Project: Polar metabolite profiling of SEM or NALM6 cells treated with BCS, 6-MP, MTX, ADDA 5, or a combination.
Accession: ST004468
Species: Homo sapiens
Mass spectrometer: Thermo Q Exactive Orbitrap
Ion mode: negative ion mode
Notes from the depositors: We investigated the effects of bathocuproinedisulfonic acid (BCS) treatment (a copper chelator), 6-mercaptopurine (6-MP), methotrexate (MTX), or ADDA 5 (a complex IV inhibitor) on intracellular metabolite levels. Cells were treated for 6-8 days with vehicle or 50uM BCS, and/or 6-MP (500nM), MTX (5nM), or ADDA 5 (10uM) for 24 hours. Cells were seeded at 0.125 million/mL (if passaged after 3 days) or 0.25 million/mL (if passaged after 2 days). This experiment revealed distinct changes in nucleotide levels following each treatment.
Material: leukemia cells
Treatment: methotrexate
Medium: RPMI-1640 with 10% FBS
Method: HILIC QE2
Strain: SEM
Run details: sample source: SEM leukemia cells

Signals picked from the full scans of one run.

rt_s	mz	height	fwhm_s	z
310	394.987	8.7e6	7	-
310	245.972	1.7e7	3	-
310	426.937	1.1e7	3	-
310	321.985	7.0e6	3	-
313	261.213	3.6e6	26	-
314	257.981	3.2e9	61	-
314	275.972	5.9e6	22	-
315	138.987	4.6e8	103	1
315	152.990	1.8e8	113	1
315	197.987	1.4e8	113	1
315	169.993	1.2e8	93	-
315	122.992	5.1e7	27	-
315	397.964	3.3e7	29	-
315	205.987	2.8e7	93	-
315	200.018	2.8e7	97	-
315	244.974	1.1e7	36	-
315	172.024	1.0e7	97	1
315	174.985	7.3e6	7	-
315	395.000	6.8e6	17	-
315	256.974	6.7e6	26	-
315	111.996	5.0e6	69	-
315	307.004	4.8e6	12	-
315	123.988	4.1e6	80	-
315	87.996	4.0e6	7	-
315	243.990	3.6e6	5	-
316	138.021	3.7e7	88	-
316	213.992	2.7e7	64	-
316	227.005	2.2e7	46	-
316	201.993	1.1e7	64	-
316	124.000	1.1e7	45	-
316	203.995	9.5e6	85	-
316	151.982	8.2e6	78	-
316	175.011	7.4e6	61	-
316	185.970	5.2e6	107	-
316	98.743	4.8e6	46	-
316	177.980	4.2e6	82	-
316	395.180	4.1e6	6	-
316	258.004	4.1e6	16	-
316	87.884	3.9e6	4	-
316	121.001	3.3e6	26	-
316	257.955	3.1e6	8	-
318	303.975	5.5e7	49	-
318	230.982	1.0e7	55	-
318	306.967	4.6e6	13	-
319	394.757	5.7e6	10	-
319	398.967	3.0e6	6	-
320	245.972	3.8e6	4	-
322	305.970	5.4e6	53	-
322	261.213	3.3e6	6	-
322	216.979	1.2e7	85	-
322	212.985	8.7e6	61	-
322	171.016	7.6e6	93	-
322	214.996	3.8e6	25	-
323	231.990	3.3e7	49	1
323	261.981	3.0e7	47	-
323	260.987	2.4e7	54	-
323	226.009	5.3e6	42	-
323	110.992	6.4e7	14	-
323	199.011	2.4e7	84	1
323	258.978	1.5e7	20	-
323	228.979	1.1e7	23	-
323	134.008	4.8e6	82	-
325	174.003	3.7e6	82	-
325	139.987	3.2e6	69	-
326	153.993	8.3e6	9	-
326	170.996	7.7e6	101	-
326	94.996	4.6e6	35	-
326	106.997	4.3e6	7	-
328	394.965	2.2e9	30	-
328	258.092	9.4e6	13	-
328	215.995	7.9e6	74	-
328	278.983	6.9e6	6	-
328	262.989	6.2e6	6	-
328	395.172	5.9e6	12	-
328	306.971	5.5e6	3	-
328	124.988	3.9e6	13	-
328	229.959	3.6e6	4	-
329	790.941	4.2e8	23	1
329	87.885	1.7e7	12	-
329	135.988	8.9e6	65	-
329	162.003	7.1e6	62	-
333	122.992	5.7e7	14	1
333	260.992	5.1e7	5	-
333	199.983	8.1e6	23	-
333	171.989	6.0e6	104	-
333	307.004	5.2e6	4	-
333	106.997	5.2e6	6	-
333	394.754	4.8e6	4	-
333	257.959	4.0e6	12	-
333	229.959	3.5e6	6	-
333	228.997	3.3e6	4	-
335	792.939	8.9e7	23	-
335	139.024	3.1e6	65	-
336	395.968	3.7e8	29	-
336	394.938	1.5e7	17	-
336	277.944	7.6e6	6	-
336	245.972	6.0e6	3	-
336	261.996	5.6e6	6	-
336	426.938	3.6e6	5	-
336	306.985	9.0e8	47	-
336	308.981	8.5e7	6	1
336	276.988	6.4e7	6	-
336	278.984	5.6e6	14	-
336	394.931	4.7e6	32	-
339	307.004	5.5e6	14	-
340	276.988	5.0e7	5	-
340	394.992	1.2e7	13	-
340	257.873	9.1e6	5	1
340	394.759	4.6e6	5	-
340	395.179	3.8e6	6	-
340	321.985	3.6e6	6	-
341	87.885	1.1e7	6	-
341	258.094	7.3e6	6	-
341	214.988	5.2e6	90	-
341	153.994	5.2e6	6	-
341	98.743	4.8e6	10	-
341	206.991	3.4e6	19	-
341	87.996	3.2e6	6	-
341	257.955	3.1e6	5	-
341	228.997	3.0e6	4	-
342	234.985	3.2e6	16	-
342	106.997	3.0e6	6	-
345	306.985	9.0e8	7	1
345	276.988	6.6e7	3	1
345	260.992	5.1e7	7	1
345	110.992	4.8e7	6	-
345	793.941	2.5e7	9	1
345	257.993	1.3e7	7	-
345	245.982	1.3e7	7	-
345	151.982	6.5e6	13	-
345	394.756	6.4e6	7	-
345	226.009	3.3e6	7	-
346	394.965	2.3e9	7	1
346	398.955	4.0e6	5	1
346	261.212	3.4e6	7	-
346	258.978	9.2e6	4	-
348	259.979	2.9e8	6	-
348	258.089	3.9e6	8	1
348	122.993	4.2e7	10	-
348	352.971	7.0e6	6	-
348	106.997	5.2e6	7	-
348	395.169	3.8e6	7	-
348	229.959	3.0e6	9	-
349	258.972	3.1e6	6	-
349	351.979	9.6e6	14	-
349	94.996	4.4e6	6	-
354	306.985	6.1e8	3	1
354	276.988	4.4e7	3	1
354	260.992	3.5e7	4	-
354	232.974	2.2e7	3	-
354	233.982	1.5e7	3	-
354	245.982	1.2e7	3	1
354	138.003	9.1e6	6	-
354	201.993	7.0e6	4	-
354	228.979	6.0e6	3	-
354	175.011	4.8e6	4	-
354	258.090	3.8e6	7	-
354	154.964	3.8e6	6	-
354	256.974	3.8e6	3	-
354	394.931	3.3e6	6	-
355	106.042	6.6e6	6	-
355	277.944	3.2e6	7	-
356	351.979	5.7e6	4	-
356	413.084	3.6e6	6	1
356	259.970	3.1e6	6	-
356	352.971	3.0e6	4	-
356	395.175	3.0e6	3	-
358	110.992	1.8e7	6	-
361	130.089	3.2e6	12	-
362	350.976	1.7e7	6	1
362	106.042	4.6e6	4	-
364	181.993	1.4e7	16	1
364	106.997	3.2e6	6	-
365	394.965	1.2e9	3	1
365	306.986	3.7e8	3	1
365	790.941	7.3e7	6	1
365	276.987	3.2e7	3	1
365	138.003	2.4e7	9	-
365	275.013	2.3e7	3	1
365	260.993	2.2e7	4	1
365	155.001	1.5e7	6	-
365	155.994	1.1e7	6	-
365	758.970	5.4e6	6	-
365	245.016	3.7e6	3	-
365	269.039	3.6e6	4	1
365	395.171	3.1e6	4	-
366	362.993	8.6e6	6	1
366	391.034	5.0e6	4	-
366	586.993	4.8e6	3	1
368	110.992	8.3e6	7	-
370	143.000	3.1e6	6	-
371	275.013	1.0e7	4	-
371	394.965	5.8e8	4	1
371	129.021	2.0e7	6	1
371	362.993	1.1e7	3	1
371	191.021	9.8e6	6	1
371	111.010	6.1e6	6	-
371	99.009	5.2e6	4	-
371	233.031	4.6e6	4	1
371	112.989	3.6e6	6	-
